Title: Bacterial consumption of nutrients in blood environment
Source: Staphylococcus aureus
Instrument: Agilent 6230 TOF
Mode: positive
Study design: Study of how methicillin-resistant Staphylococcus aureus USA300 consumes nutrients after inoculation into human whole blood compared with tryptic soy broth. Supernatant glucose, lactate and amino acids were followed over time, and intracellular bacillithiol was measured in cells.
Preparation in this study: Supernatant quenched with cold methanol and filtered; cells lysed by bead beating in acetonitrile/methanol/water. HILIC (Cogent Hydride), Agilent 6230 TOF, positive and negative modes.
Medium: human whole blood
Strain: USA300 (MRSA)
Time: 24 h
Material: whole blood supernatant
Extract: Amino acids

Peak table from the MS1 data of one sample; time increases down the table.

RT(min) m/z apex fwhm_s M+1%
1.52 387.156 3.2e4 4 -
1.52 490.321 2.7e4 11 42
1.52 128.109 2.5e4 34 -
1.52 441.226 2.0e4 22 -
1.52 486.115 2.0e4 13 -
1.52 506.478 1.9e4 9 -
1.52 483.350 1.8e4 6 -
1.52 619.439 1.8e4 12 -
1.52 53.003 1.7e4 33 -
1.52 298.347 1.6e4 10 -
1.52 454.387 1.5e4 6 -
1.52 328.110 1.5e4 5 -
1.52 711.094 1.4e4 19 -
1.52 713.092 1.2e4 21 -
1.52 463.278 1.2e4 4 -
1.52 481.140 1.2e4 12 -
1.52 156.138 1.1e4 9 -
1.52 614.482 1.1e4 4 -
1.52 496.417 1.0e4 4 -
1.52 445.085 9.9e3 9 -
1.52 385.157 9.4e3 17 -
1.52 347.194 8.5e3 5 -
1.53 429.373 3.1e4 7 -
1.53 242.287 2.8e4 9 -
1.53 108.082 2.4e4 29 -
1.53 651.149 2.2e4 4 -
1.53 314.308 2.0e4 18 -
1.53 452.375 1.9e4 6 -
1.53 280.147 1.8e4 12 -
1.53 304.302 1.6e4 8 -
1.53 230.250 1.5e4 12 -
1.53 369.427 1.4e4 7 -
1.53 166.103 1.3e4 25 -
1.53 286.150 1.3e4 5 -
1.53 310.980 1.3e4 11 -
1.53 372.189 1.2e4 6 -
1.53 414.345 1.2e4 4 -
1.53 380.341 1.0e4 25 -
1.53 514.305 9.1e3 6 -
1.53 426.094 7.6e3 4 -
1.55 300.294 3.7e4 7 -
1.55 286.277 3.6e4 10 -
1.55 644.564 3.5e4 25 44
1.55 354.988 3.0e4 11 -
1.55 176.041 1.8e4 14 -
1.55 493.020 1.7e4 29 -
1.55 288.290 1.4e4 28 -
1.55 312.365 1.4e4 7 -
1.55 144.172 1.3e4 23 -
1.55 326.955 1.1e4 11 -
1.55 430.050 1.0e4 5 115
1.55 228.267 1.0e4 18 -
1.55 192.174 9.2e3 10 -
1.57 173.061 3.6e4 10 -
1.57 472.112 2.9e4 15 -
1.57 187.042 2.8e4 7 -
1.57 136.113 2.6e4 25 -
1.57 133.960 2.3e4 9 -
1.57 175.073 2.3e4 14 -
1.57 190.054 2.0e4 8 -
1.57 182.191 1.9e4 29 -
1.57 302.307 1.7e4 11 -
1.57 205.089 1.7e4 5 -
1.57 164.139 1.5e4 22 -
1.57 195.156 1.5e4 4 -
1.57 475.106 1.4e4 15 -
1.57 419.041 1.4e4 15 -
1.57 358.171 1.3e4 11 -
1.57 200.238 1.2e4 16 -
1.57 142.112 1.1e4 8 -
1.57 458.072 1.0e4 11 -
1.57 185.129 9.6e3 4 -
1.57 235.207 9.1e3 9 -
1.57 263.237 8.8e3 8 -
1.57 512.139 8.6e3 8 -
1.57 100.988 7.7e3 7 -
1.57 206.188 7.3e3 8 -
1.58 214.255 3.5e4 12 -
1.58 158.095 2.7e4 9 -
1.58 186.010 1.6e4 7 -
1.58 456.078 1.5e4 10 -
1.58 308.133 1.0e4 8 -
1.58 263.115 9.7e3 4 -
1.58 572.068 7.3e3 5 -
1.60 80.974 2.9e4 11 -
1.60 240.095 2.2e4 15 -
1.60 231.102 2.2e4 8 -
1.60 151.127 1.5e4 7 -
1.60 86.062 1.0e4 24 -
1.60 270.110 9.7e3 19 -
1.60 177.090 7.9e3 8 -
1.62 174.149 2.6e4 7 -
1.62 429.323 1.5e4 11 -
1.62 365.169 1.5e4 11 38
1.63 134.084 3.6e4 6 -
1.63 238.158 3.0e4 7 -
1.63 198.131 2.5e4 5 -
1.63 285.091 1.9e4 9 -
1.63 513.318 1.3e4 5 -
1.63 462.216 1.3e4 29 -
1.63 444.340 1.1e4 11 -
1.65 511.307 1.8e4 6 -
1.65 485.273 1.6e4 8 -
1.65 274.276 1.5e4 7 -
1.65 92.071 1.3e4 10 -
1.65 499.307 1.1e4 4 -
1.65 330.172 1.1e4 13 -
1.65 546.295 1.1e4 12 -
1.65 256.175 1.0e4 12 -
1.65 536.311 9.0e3 7 -
1.65 493.296 8.5e3 4 -
1.65 512.302 8.2e3 5 -
1.65 379.055 8.1e3 4 -
1.65 533.288 7.7e3 4 -
1.65 539.341 7.1e3 10 -
1.67 236.120 2.5e4 6 -
1.67 144.118 2.0e4 5 -
1.67 478.291 1.7e4 9 41
1.67 349.160 1.3e4 7 -
1.67 293.118 7.6e3 7 -
1.68 171.044 3.5e4 9 -
1.68 245.082 2.6e4 18 -
1.68 215.175 2.2e4 5 -
1.68 532.395 1.8e4 13 42
1.68 317.141 1.4e4 12 -
1.68 357.077 1.3e4 8 -
1.68 343.058 1.0e4 8 -
1.68 439.257 8.7e3 7 -
1.68 353.990 8.4e3 9 -
1.68 469.121 8.3e3 11 -
1.68 660.312 7.5e3 9 -
1.68 546.402 6.5e3 9 -
1.68 402.325 6.4e3 6 -
1.68 388.261 6.4e3 6 -
1.68 414.048 6.3e3 10 -
1.70 112.999 2.6e4 8 -
1.70 256.090 2.5e4 20 -
1.70 153.042 2.5e4 6 -
1.70 322.185 2.0e4 21 -
1.70 297.062 2.0e4 12 -
1.70 440.242 1.3e4 10 -
1.70 137.108 1.1e4 7 -
1.70 394.248 9.2e3 14 -
1.70 310.206 9.1e3 8 -
1.70 319.243 8.8e3 12 -
1.70 472.198 7.8e3 12 -
1.70 293.178 7.7e3 10 -
1.70 540.326 7.5e3 6 -
1.70 377.190 6.8e3 9 -
1.70 340.345 6.5e3 9 -
1.72 468.112 2.8e4 16 -
1.72 210.065 2.2e4 7 -
1.72 477.200 2.1e4 6 41
1.72 228.195 1.8e4 4 -
1.72 526.433 1.2e4 10 -
1.72 493.176 7.8e3 5 -
1.72 319.150 6.3e3 4 -
1.73 384.350 2.5e4 11 -
1.73 267.016 2.4e4 7 -
1.73 356.148 2.4e4 5 -
1.73 337.069 2.0e4 5 -
1.73 232.138 2.0e4 4 -
1.73 570.459 1.1e4 7 -
1.73 1087.007 1.1e4 6 -
1.73 460.328 9.1e3 9 -
1.73 580.317 8.6e3 8 -
1.75 795.424 8.1e3 5 -
1.75 454.213 6.7e3 6 -
1.77 487.351 1.5e4 4 -
1.77 604.212 7.7e3 13 -
1.78 410.042 3.3e4 17 -
1.78 589.474 1.4e4 11 -
1.78 776.345 1.0e4 20 48
1.78 462.207 9.3e3 17 -
1.80 587.277 1.1e4 213 -
1.80 435.198 8.4e3 7 -
1.82 408.170 3.0e4 17 -
1.82 285.080 2.5e4 6 -
1.82 520.336 2.0e4 15 -
1.82 274.087 1.9e4 11 -
1.82 377.320 1.9e4 14 -
1.82 516.238 1.8e4 15 -
1.82 322.176 1.3e4 16 -
1.82 663.451 1.1e4 7 -
1.82 764.521 9.9e3 10 61
1.82 79.042 8.2e3 11 -
1.82 336.313 8.0e3 11 -
1.83 614.134 1.9e4 21 34
1.83 340.188 7.0e3 5 -
1.85 220.018 1.4e4 14 -
1.85 421.350 1.2e4 15 -
1.85 425.169 1.0e4 7 -
1.85 261.046 8.8e3 12 -
1.85 363.307 8.3e3 16 -
1.85 96.997 7.6e3 11 -
1.85 766.532 7.4e3 14 -
1.85 396.086 7.1e3 6 -
1.87 365.164 1.2e4 17 -
1.87 172.176 1.2e4 10 -
1.87 317.997 8.7e3 7 -
